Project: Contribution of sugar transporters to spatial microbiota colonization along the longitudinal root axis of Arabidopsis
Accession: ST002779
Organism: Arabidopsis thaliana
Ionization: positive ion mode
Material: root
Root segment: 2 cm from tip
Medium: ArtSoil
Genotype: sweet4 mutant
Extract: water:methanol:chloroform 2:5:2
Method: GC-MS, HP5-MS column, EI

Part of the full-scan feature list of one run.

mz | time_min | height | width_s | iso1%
417.1 | 16.26 | 4.0e3 | 2 | 36
145.0 | 16.26 | 2.7e3 | 3 | -
489.1 | 16.26 | 2.5e3 | 2 | -
384.9 | 16.26 | 2.3e3 | 2 | 37
475.0 | 16.26 | 2.2e3 | 2 | 40
248.9 | 16.26 | 2.2e3 | 2 | 29
459.0 | 16.26 | 1.6e3 | 2 | 49
340.0 | 16.26 | 1.4e3 | 2 | -
323.0 | 16.26 | 1.3e3 | 3 | -
579.2 | 16.26 | 1.2e3 | 1 | 46
371.1 | 16.26 | 1.2e3 | 2 | 32
401.0 | 16.26 | 9.7e3 | 2 | 38
399.0 | 16.26 | 4.5e3 | 2 | 35
505.1 | 16.26 | 3.9e3 | 2 | 48
535.0 | 16.26 | 2.9e3 | 2 | -
279.0 | 16.26 | 2.7e3 | 3 | -
462.9 | 16.26 | 1.6e3 | 2 | -
533.0 | 16.26 | 1.4e3 | 2 | -
490.0 | 16.26 | 1.4e3 | 2 | -
537.0 | 16.26 | 1.3e3 | 2 | 35
519.0 | 16.26 | 1.3e3 | 2 | 49
232.1 | 16.27 | 6.9e3 | 2 | -
339.0 | 16.27 | 3.2e3 | 2 | -
233.1 | 16.27 | 2.6e3 | 2 | -
536.0 | 16.27 | 1.6e3 | 2 | -
145.0 | 16.35 | 1.9e3 | 2 | -
117.0 | 16.35 | 6.4e3 | 2 | -
327.2 | 16.35 | 4.8e3 | 2 | 33
132.0 | 16.35 | 3.5e3 | 2 | -
271.1 | 16.40 | 1.6e3 | 2 | -
129.0 | 16.40 | 2.9e3 | 4 | -
361.2 | 16.41 | 6.3e3 | 2 | 35
169.0 | 16.41 | 2.3e3 | 2 | -
243.0 | 16.41 | 1.8e3 | 2 | -
206.0 | 16.43 | 2.0e3 | 2 | -
205.1 | 16.43 | 6.6e3 | 2 | -
328.2 | 16.43 | 3.5e3 | 2 | -
262.0 | 16.43 | 1.6e3 | 2 | -
229.0 | 16.43 | 1.4e3 | 3 | -
157.0 | 16.44 | 1.8e3 | 3 | -
83.0 | 16.44 | 1.6e3 | 3 | -
111.0 | 16.44 | 1.2e3 | 2 | -
327.3 | 16.44 | 9.2e3 | 2 | -
89.0 | 16.44 | 1.7e3 | 4 | -
84.0 | 16.44 | 1.3e3 | 4 | -
290.1 | 16.47 | 3.1e3 | 2 | -
291.0 | 16.48 | 1.5e3 | 1 | -
291.1 | 16.49 | 1.5e3 | 3 | -
186.0 | 16.49 | 1.3e3 | 2 | -
217.1 | 16.50 | 1.1e4 | 2 | 23
301.1 | 16.50 | 4.4e3 | 2 | 34
202.0 | 16.50 | 3.9e3 | 2 | -
216.0 | 16.50 | 1.6e3 | 2 | -
230.0 | 16.50 | 1.7e3 | 2 | -
364.1 | 16.50 | 1.6e3 | 1 | 32
204.0 | 16.54 | 1.8e3 | 3 | -
155.1 | 16.58 | 2.7e3 | 2 | -
157.1 | 16.59 | 7.1e3 | 2 | 11
97.0 | 16.59 | 3.5e3 | 2 | -
111.0 | 16.59 | 1.9e3 | 2 | -
83.0 | 16.59 | 2.0e3 | 2 | -
113.0 | 16.59 | 1.6e3 | 3 | -
139.1 | 16.59 | 3.5e3 | 2 | 16
125.0 | 16.59 | 1.4e3 | 2 | -
143.0 | 16.59 | 1.4e3 | 3 | -
231.0 | 16.59 | 1.3e3 | 2 | -
229.1 | 16.60 | 2.5e3 | 2 | -
247.0 | 16.60 | 1.2e3 | 2 | -
319.1 | 16.64 | 4.8e3 | 4 | 33
205.1 | 16.64 | 3.3e3 | 4 | -
257.1 | 16.65 | 1.9e3 | 2 | 29
221.0 | 16.68 | 3.7e3 | 2 | -
222.0 | 16.68 | 1.3e3 | 2 | -
295.0 | 16.68 | 1.8e3 | 2 | -
369.1 | 16.68 | 1.2e3 | 2 | -
113.0 | 16.69 | 1.9e3 | 6 | -
139.1 | 16.69 | 4.7e3 | 2 | 16
97.0 | 16.69 | 4.4e3 | 3 | -
155.0 | 16.69 | 4.1e3 | 2 | -
111.0 | 16.69 | 3.6e3 | 2 | -
231.1 | 16.69 | 1.8e3 | 3 | -
143.0 | 16.69 | 1.7e3 | 3 | -
125.0 | 16.69 | 1.7e3 | 3 | -
215.1 | 16.69 | 1.6e3 | 2 | -
108.0 | 16.69 | 1.5e3 | 2 | -
201.1 | 16.69 | 1.4e3 | 2 | -
157.1 | 16.69 | 1.0e4 | 3 | 12
126.0 | 16.69 | 7.1e3 | 3 | -
83.0 | 16.69 | 3.2e3 | 2 | -
247.1 | 16.69 | 1.5e3 | 3 | -
156.0 | 16.69 | 1.3e3 | 2 | -
109.0 | 16.69 | 1.2e3 | 3 | -
213.1 | 16.69 | 1.2e3 | 2 | -
229.1 | 16.70 | 3.1e3 | 3 | 21
88.0 | 16.70 | 1.6e3 | 2 | -
85.0 | 16.74 | 1.4e3 | 9 | -
218.0 | 16.75 | 1.8e3 | 4 | -
97.0 | 16.86 | 4.1e3 | 7 | -
155.1 | 16.86 | 2.8e3 | 2 | -
139.0 | 16.86 | 2.4e3 | 2 | -
